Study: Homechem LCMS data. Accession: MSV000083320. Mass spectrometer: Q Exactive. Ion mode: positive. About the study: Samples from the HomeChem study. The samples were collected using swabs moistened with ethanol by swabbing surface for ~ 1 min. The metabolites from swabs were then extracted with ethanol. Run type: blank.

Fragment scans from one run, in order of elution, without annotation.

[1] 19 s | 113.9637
strong (>30%): 90.9477
medium (5-30%): 108.9582 113.9637
weak (<5%): 100.0244

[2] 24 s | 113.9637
strong (>30%): 90.9477 113.9637
medium (5-30%): 108.9583
weak (<5%): 91.0574

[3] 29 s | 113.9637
strong (>30%): 90.9477 113.9637
medium (5-30%): 108.9583
weak (<5%): 91.0574

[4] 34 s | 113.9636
strong (>30%): 90.9477 113.9637
medium (5-30%): 108.9582
weak (<5%): 91.0573

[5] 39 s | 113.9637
strong (>30%): 90.9477 113.9637
medium (5-30%): 108.9583
weak (<5%): 91.0572

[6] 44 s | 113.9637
strong (>30%): 90.9477
medium (5-30%): 108.9582 113.9637
weak (<5%): 91.0573

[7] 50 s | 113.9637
strong (>30%): 90.9477
medium (5-30%): 108.9583 113.9637
weak (<5%): 91.0573

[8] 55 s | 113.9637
strong (>30%): 90.9477
medium (5-30%): 108.9583 113.9636
weak (<5%): 91.0575

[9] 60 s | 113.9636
strong (>30%): 90.9477
medium (5-30%): 108.9583 113.9637
weak (<5%): 91.0575

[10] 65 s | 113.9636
strong (>30%): 90.9477 113.9636
medium (5-30%): 108.9583
weak (<5%): 79.0543 91.0572 96.0807

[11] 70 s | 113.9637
strong (>30%): 90.9477 113.9636
medium (5-30%): 108.9582
weak (<5%): 79.0544 91.0575

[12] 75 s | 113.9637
strong (>30%): 90.9477 113.9636
medium (5-30%): 108.9583
weak (<5%): 91.0575

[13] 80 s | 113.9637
strong (>30%): 90.9477
medium (5-30%): 108.9583 113.9637
weak (<5%): 91.0572

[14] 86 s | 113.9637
strong (>30%): 90.9477 113.9636
medium (5-30%): 91.0574 108.9583

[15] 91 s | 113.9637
strong (>30%): 90.9477 113.9637
medium (5-30%): 108.9582
weak (<5%): 91.0574

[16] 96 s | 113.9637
strong (>30%): 90.9477
medium (5-30%): 108.9583 113.9637
weak (<5%): 91.0572

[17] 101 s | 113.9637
strong (>30%): 90.9477
medium (5-30%): 108.9583 113.9636
weak (<5%): 91.0572

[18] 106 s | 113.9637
strong (>30%): 90.9477 113.9636
medium (5-30%): 108.9582
weak (<5%): 91.0573

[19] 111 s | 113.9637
strong (>30%): 90.9477
medium (5-30%): 91.0575 108.9583 113.9637

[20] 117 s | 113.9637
strong (>30%): 90.9477
medium (5-30%): 108.9583 113.9637
weak (<5%): 91.0574

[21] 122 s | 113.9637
strong (>30%): 90.9477 113.9636
medium (5-30%): 91.0574 108.9582

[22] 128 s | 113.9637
strong (>30%): 90.9477 113.9636
medium (5-30%): 91.0573 108.9582

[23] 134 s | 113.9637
strong (>30%): 90.9477 113.9637
medium (5-30%): 91.0574 108.9583

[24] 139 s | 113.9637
strong (>30%): 90.9477 113.9636
medium (5-30%): 91.0574 108.9582

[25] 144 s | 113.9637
strong (>30%): 90.9477 113.9637
medium (5-30%): 91.0574 108.9582

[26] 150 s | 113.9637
strong (>30%): 90.9477
medium (5-30%): 91.0573 108.9582 113.9637

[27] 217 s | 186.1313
strong (>30%): 79.0213 93.0367 163.1149
medium (5-30%): 75.0263 77.0056 85.8707 95.0158 100.0967 107.0523 145.1042 159.1351 181.1251

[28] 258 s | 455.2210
strong (>30%): 455.2243
medium (5-30%): 97.0647 123.0416 123.0800 189.1118 211.0942 267.1203 448.4053
weak (<5%): 102.9975 109.0647 417.6707

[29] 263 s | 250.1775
strong (>30%): 250.1774
weak (<5%): 205.9065

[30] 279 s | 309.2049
strong (>30%): 309.2031
medium (5-30%): 95.0854 97.0645 109.1008 113.0596 121.1009 123.0802 137.0959 145.1008 153.0547 291.1941
weak (<5%): 82.0363 119.0851 147.1173 178.7830 303.2202

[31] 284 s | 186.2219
strong (>30%): 186.2216
medium (5-30%): 85.1014
weak (<5%): 84.9600

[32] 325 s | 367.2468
strong (>30%): 367.2456
medium (5-30%): 95.0856 97.0649 107.9199 109.1008 121.1009 123.0806 275.2737

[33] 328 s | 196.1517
strong (>30%): 91.0575
medium (5-30%): 75.0262 81.0699 93.0365 105.0730 107.0523 113.9636 131.9741 173.1357
weak (<5%): 86.9625 140.1153 196.1523

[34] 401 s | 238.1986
strong (>30%): 91.0574 133.1042
medium (5-30%): 75.0263 77.0420 79.0210 93.0367 115.0937 168.1381 215.1826
weak (<5%): 95.0852 117.0733

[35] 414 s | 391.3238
strong (>30%): 149.0232 333.2759 391.3187
weak (<5%): 95.0860 105.0690

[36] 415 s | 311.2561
strong (>30%): 311.2562
medium (5-30%): 77.9299 83.0857 90.0484 95.0157 95.0855 234.7404 237.1094 301.8662

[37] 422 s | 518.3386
strong (>30%): 319.1093 375.1716
medium (5-30%): 263.0463 431.2322 487.2974
weak (<5%): 151.9348 163.0614 189.2359 223.8201 518.3341

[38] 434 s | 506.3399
strong (>30%): 251.0467 307.1095 363.1721 419.2345
medium (5-30%): 307.1431 475.2998
weak (<5%): 123.0474 154.1324 307.2465 506.3352

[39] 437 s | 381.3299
strong (>30%): 381.3295
medium (5-30%): 129.0482 145.0430 363.3189 365.2988
weak (<5%): 125.0445 131.0266 209.0785 255.8230 347.2837

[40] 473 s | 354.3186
strong (>30%): 75.0263 79.0212 93.0366 95.0159 117.0730 131.0886
medium (5-30%): 77.0056 81.0005 107.0522 121.0678 135.0835 145.1041 147.0834 149.0993 313.2918 331.3027 354.3181
weak (<5%): 83.0858 85.1012 85.8903 91.0572 96.9951 97.1010 99.0625 102.0370 111.0948 111.1169 113.0263 118.0314 140.0894 238.2505 295.2815
